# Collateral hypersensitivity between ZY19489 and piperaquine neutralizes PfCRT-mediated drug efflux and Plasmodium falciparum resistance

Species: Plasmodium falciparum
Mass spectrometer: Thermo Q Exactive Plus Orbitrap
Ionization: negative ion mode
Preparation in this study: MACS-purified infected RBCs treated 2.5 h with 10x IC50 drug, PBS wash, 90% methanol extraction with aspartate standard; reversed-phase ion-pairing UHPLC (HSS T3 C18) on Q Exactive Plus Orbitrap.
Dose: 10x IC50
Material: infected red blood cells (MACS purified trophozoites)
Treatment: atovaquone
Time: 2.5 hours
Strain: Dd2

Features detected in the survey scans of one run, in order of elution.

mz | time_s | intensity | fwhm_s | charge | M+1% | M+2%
456.259 | 1173 | 9.2e4 | 5 | - | - | -
368.292 | 1173 | 8.9e4 | 6 | - | - | -
389.258 | 1173 | 5.7e5 | 6 | 1 | 18 | 27
439.355 | 1173 | 3.7e5 | 6 | 1 | 28 | -
302.234 | 1173 | 3.2e5 | 7 | - | - | -
753.257 | 1173 | 2.8e5 | 5 | 1 | 47 | -
382.224 | 1173 | 2.2e5 | 38 | - | - | -
630.366 | 1173 | 2.2e5 | 3 | - | - | -
951.258 | 1173 | 1.7e5 | 6 | 1 | 59 | -
379.224 | 1173 | 1.7e5 | 9 | - | - | -
276.197 | 1173 | 1.7e5 | 6 | - | - | -
738.948 | 1173 | 1.3e5 | 4 | - | - | -
302.190 | 1173 | 1.2e5 | 5 | - | - | -
353.318 | 1173 | 1.0e5 | 10 | - | - | -
391.225 | 1173 | 1.0e5 | 19 | - | - | -
403.261 | 1173 | 8.0e4 | 11 | - | - | -
486.355 | 1173 | 7.3e4 | 2 | - | - | -
418.261 | 1173 | 7.0e4 | 13 | - | - | -
360.240 | 1174 | 6.6e5 | 10 | 1 | 19 | -
306.208 | 1174 | 5.0e5 | 6 | 1 | 17 | -
364.214 | 1174 | 4.4e5 | 21 | 1 | 19 | -
322.186 | 1174 | 4.2e5 | 4 | - | - | -
250.145 | 1174 | 3.8e5 | 7 | - | - | -
363.230 | 1174 | 2.9e5 | 7 | - | - | -
395.328 | 1174 | 2.8e5 | 5 | 1 | 21 | -
321.189 | 1174 | 2.3e5 | 4 | - | - | -
346.224 | 1174 | 1.8e5 | 6 | - | - | -
283.239 | 1174 | 1.7e5 | 6 | - | - | -
317.224 | 1174 | 1.6e5 | 5 | - | - | -
480.345 | 1174 | 1.4e5 | 9 | - | - | -
499.376 | 1174 | 1.4e5 | 5 | - | - | -
403.190 | 1174 | 1.2e5 | 3 | - | - | -
279.172 | 1174 | 1.2e5 | 5 | - | - | -
479.386 | 1174 | 1.1e5 | 14 | - | - | -
423.251 | 1174 | 1.1e5 | 44 | - | - | -
369.313 | 1174 | 1.0e5 | 5 | - | - | -
420.223 | 1174 | 9.9e4 | 3 | - | - | -
483.381 | 1174 | 7.7e4 | 3 | - | - | -
386.211 | 1174 | 7.6e4 | 4 | - | - | -
269.176 | 1174 | 7.3e4 | 6 | - | - | -
403.297 | 1174 | 7.0e4 | 2 | - | - | -
294.219 | 1174 | 2.0e5 | 5 | - | - | -
537.391 | 1174 | 8.0e4 | 7 | - | - | -
509.396 | 1174 | 7.3e4 | 7 | - | - | -
288.218 | 1175 | 4.5e5 | 5 | - | - | -
268.156 | 1175 | 2.4e5 | 7 | - | - | -
301.206 | 1175 | 1.4e5 | 4 | - | - | -
317.201 | 1175 | 8.6e4 | 4 | - | - | -
405.253 | 1175 | 8.2e4 | 6 | - | - | -
402.229 | 1175 | 7.4e4 | 6 | - | - | -
357.248 | 1175 | 7.3e4 | 12 | - | - | -
463.282 | 1175 | 6.9e4 | 13 | - | - | -
449.151 | 1176 | 7.1e5 | 5 | 1 | 20 | -
325.250 | 1176 | 5.0e5 | 6 | 1 | 21 | -
391.274 | 1176 | 3.8e5 | 5 | 1 | 19 | 30
336.195 | 1176 | 1.4e5 | 6 | - | - | -
418.293 | 1176 | 1.2e5 | 5 | - | - | -
424.235 | 1176 | 1.1e5 | 31 | - | - | -
307.203 | 1176 | 9.2e4 | 51 | - | - | -
356.200 | 1176 | 9.0e4 | 2 | - | - | -
482.397 | 1176 | 8.8e4 | 2 | - | - | -
381.313 | 1176 | 8.2e4 | 15 | - | - | -
348.201 | 1176 | 7.8e4 | 4 | - | - | -
426.298 | 1176 | 7.6e4 | 3 | - | - | -
378.229 | 1176 | 3.6e5 | 24 | 1 | 21 | -
431.335 | 1176 | 2.5e5 | 6 | - | - | -
349.214 | 1176 | 2.1e5 | 5 | - | - | -
740.512 | 1176 | 1.8e5 | 4 | - | - | -
367.303 | 1176 | 1.8e5 | 7 | - | - | -
420.240 | 1176 | 1.2e5 | 40 | - | - | -
361.214 | 1176 | 9.0e4 | 32 | - | - | -
443.313 | 1176 | 8.2e4 | 7 | - | - | -
539.407 | 1176 | 7.5e4 | 2 | - | - | -
361.221 | 1176 | 7.5e4 | 3 | - | - | -
278.213 | 1176 | 7.4e4 | 18 | - | - | -
499.412 | 1176 | 7.0e4 | 8 | - | - | -
432.331 | 1177 | 5.4e5 | 6 | - | - | -
408.310 | 1177 | 4.2e5 | 7 | 1 | 26 | -
346.260 | 1177 | 3.0e5 | 5 | - | - | -
592.543 | 1177 | 2.9e5 | 3 | 1 | 38 | -
362.218 | 1177 | 2.0e5 | 5 | - | - | -
611.538 | 1177 | 1.6e5 | 5 | - | - | -
583.506 | 1177 | 1.5e5 | 3 | - | - | -
608.538 | 1177 | 1.4e5 | 3 | - | - | -
663.471 | 1177 | 1.3e5 | 8 | - | - | -
607.506 | 1177 | 1.2e5 | 5 | - | - | -
406.243 | 1177 | 1.1e5 | 8 | - | - | -
680.596 | 1177 | 1.0e5 | 5 | - | - | -
412.235 | 1177 | 9.9e4 | 37 | - | - | -
596.500 | 1177 | 9.5e4 | 3 | - | - | -
336.255 | 1177 | 8.1e4 | 5 | - | - | -
461.266 | 1177 | 8.0e4 | 7 | - | - | -
678.471 | 1177 | 7.9e4 | 3 | - | - | -
647.538 | 1177 | 3.5e5 | 3 | 1 | 37 | -
609.522 | 1177 | 3.1e5 | 5 | 1 | 33 | -
668.486 | 1177 | 2.6e5 | 5 | 1 | 36 | -
625.517 | 1177 | 2.6e5 | 5 | 1 | 33 | -
716.535 | 1177 | 2.4e5 | 5 | 1 | 35 | -
422.295 | 1177 | 2.4e5 | 6 | - | - | -
684.616 | 1177 | 2.2e5 | 6 | 1 | 45 | -
386.328 | 1177 | 2.1e5 | 6 | - | - | -
637.454 | 1177 | 2.1e5 | 6 | - | - | -
721.550 | 1177 | 2.0e5 | 5 | - | - | -
648.460 | 1177 | 1.3e5 | 5 | - | - | -
627.533 | 1177 | 9.6e4 | 3 | - | - | -
707.496 | 1177 | 9.4e4 | 3 | - | - | -
515.292 | 1177 | 9.4e4 | 4 | - | - | -
723.565 | 1178 | 3.4e5 | 5 | 1 | 50 | 26
500.281 | 1178 | 3.3e5 | 6 | - | - | -
688.492 | 1178 | 1.9e5 | 5 | - | - | -
624.460 | 1178 | 1.5e5 | 3 | - | - | -
544.287 | 1178 | 1.4e5 | 6 | - | - | -
362.284 | 1178 | 1.2e5 | 5 | - | - | -
694.575 | 1178 | 1.1e5 | 3 | - | - | -
681.518 | 1178 | 9.8e4 | 3 | - | - | -
356.318 | 1178 | 9.7e4 | 3 | - | - | -
565.207 | 1178 | 9.5e4 | 4 | - | - | -
526.495 | 1178 | 8.6e4 | 4 | - | - | -
709.513 | 1178 | 8.5e4 | 2 | - | - | -
402.340 | 1178 | 8.3e4 | 3 | - | - | -
555.475 | 1178 | 8.2e4 | 3 | - | - | -
667.502 | 1178 | 4.9e5 | 6 | 1 | 37 | -
666.471 | 1178 | 4.3e5 | 5 | 1 | 38 | -
501.277 | 1178 | 3.9e5 | 6 | 1 | 26 | -
430.256 | 1178 | 3.7e5 | 6 | - | - | -
313.214 | 1178 | 3.6e5 | 11 | 1 | 22 | -
338.234 | 1178 | 3.3e5 | 42 | - | - | -
652.492 | 1178 | 3.0e5 | 5 | 1 | 47 | -
690.508 | 1178 | 2.9e5 | 5 | - | - | -
576.402 | 1178 | 2.6e5 | 5 | 1 | 35 | -
757.511 | 1178 | 2.2e5 | 4 | 1 | 43 | -
649.554 | 1178 | 2.0e5 | 5 | - | - | -
665.523 | 1178 | 1.7e5 | 3 | - | - | -
716.557 | 1178 | 1.6e5 | 5 | 1 | 61 | -
675.603 | 1178 | 1.6e5 | 4 | - | - | -
543.225 | 1178 | 1.5e5 | 5 | - | - | -
719.534 | 1178 | 1.5e5 | 5 | - | - | -
545.284 | 1178 | 1.4e5 | 6 | - | - | -
664.455 | 1178 | 1.3e5 | 5 | - | - | -
692.487 | 1178 | 1.2e5 | 4 | - | - | -
718.503 | 1178 | 1.2e5 | 5 | - | - | -
465.237 | 1178 | 9.3e4 | 3 | - | - | -
371.327 | 1178 | 9.1e4 | 6 | - | - | -
499.285 | 1178 | 8.3e4 | 3 | - | - | -
431.274 | 1178 | 8.0e4 | 4 | - | - | -
485.433 | 1178 | 7.8e4 | 4 | - | - | -
467.186 | 1178 | 7.0e4 | 3 | - | - | -
357.277 | 1179 | 6.7e5 | 6 | 1 | 19 | -
716.487 | 1179 | 6.5e5 | 4 | 1 | 50 | -
344.224 | 1179 | 6.0e5 | 8 | 1 | 20 | -
398.211 | 1179 | 3.6e5 | 7 | 1 | 26 | 33
471.292 | 1179 | 2.7e5 | 6 | - | - | -
634.481 | 1179 | 1.6e5 | 6 | - | - | -
487.301 | 1179 | 1.1e5 | 5 | - | - | -
425.230 | 1179 | 1.1e5 | 6 | - | - | -
772.549 | 1179 | 1.1e5 | 3 | - | - | -
675.533 | 1179 | 1.0e5 | 4 | - | - | -
663.507 | 1179 | 9.0e4 | 3 | - | - | -
429.278 | 1179 | 7.6e4 | 3 | - | - | -
449.264 | 1179 | 4.1e5 | 7 | 1 | 25 | -
359.293 | 1179 | 3.9e5 | 7 | 1 | 19 | -
260.187 | 1179 | 3.2e5 | 6 | - | - | -
403.237 | 1179 | 2.0e5 | 6 | - | - | -
568.434 | 1179 | 1.6e5 | 5 | - | - | -
593.527 | 1179 | 1.2e5 | 6 | - | - | -
665.487 | 1179 | 1.1e5 | 4 | - | - | -
527.480 | 1179 | 1.0e5 | 3 | - | - | -
274.182 | 1179 | 9.1e4 | 4 | - | - | -
680.485 | 1179 | 7.3e4 | 3 | - | - | -
703.539 | 1180 | 4.2e5 | 5 | 1 | 49 | -
336.291 | 1180 | 2.6e5 | 5 | - | - | -
384.195 | 1180 | 2.3e5 | 6 | - | - | -
636.460 | 1180 | 2.1e5 | 6 | - | - | -
441.407 | 1180 | 1.7e5 | 7 | - | - | -
299.271 | 1180 | 1.1e5 | 6 | - | - | -
377.208 | 1180 | 9.4e4 | 6 | - | - | -
484.412 | 1180 | 9.1e4 | 4 | - | - | -
302.190 | 1180 | 8.1e4 | 3 | - | - | -
367.275 | 1181 | 3.6e5 | 5 | - | - | -
327.237 | 1181 | 2.9e5 | 7 | - | - | -
461.182 | 1181 | 1.9e5 | 5 | - | - | -
495.261 | 1181 | 1.0e5 | 4 | - | - | -
313.222 | 1181 | 9.4e4 | 11 | - | - | -
691.502 | 1181 | 7.6e4 | 5 | - | - | -
717.518 | 1181 | 7.5e4 | 3 | - | - | -
650.547 | 1181 | 7.0e4 | 6 | - | - | -
798.723 | 1181 | 7.0e4 | 6 | - | - | -
365.245 | 1181 | 4.2e5 | 50 | - | - | -
358.224 | 1181 | 4.0e5 | 67 | 1 | 20 | -
263.213 | 1181 | 3.4e5 | 5 | - | - | -
265.192 | 1181 | 2.9e5 | 18 | - | - | -
304.192 | 1181 | 1.5e5 | 13 | - | - | -
426.323 | 1181 | 8.4e4 | 5 | - | - | -
291.161 | 1181 | 8.0e4 | 3 | - | - | -
262.181 | 1182 | 2.9e5 | 11 | - | - | -
384.276 | 1182 | 2.3e5 | 6 | - | - | -
782.711 | 1182 | 1.9e5 | 6 | 2 | 98 | -
301.250 | 1182 | 1.7e5 | 8 | - | - | -
257.176 | 1182 | 1.4e5 | 5 | - | - | -
398.266 | 1182 | 1.4e5 | 7 | - | - | -
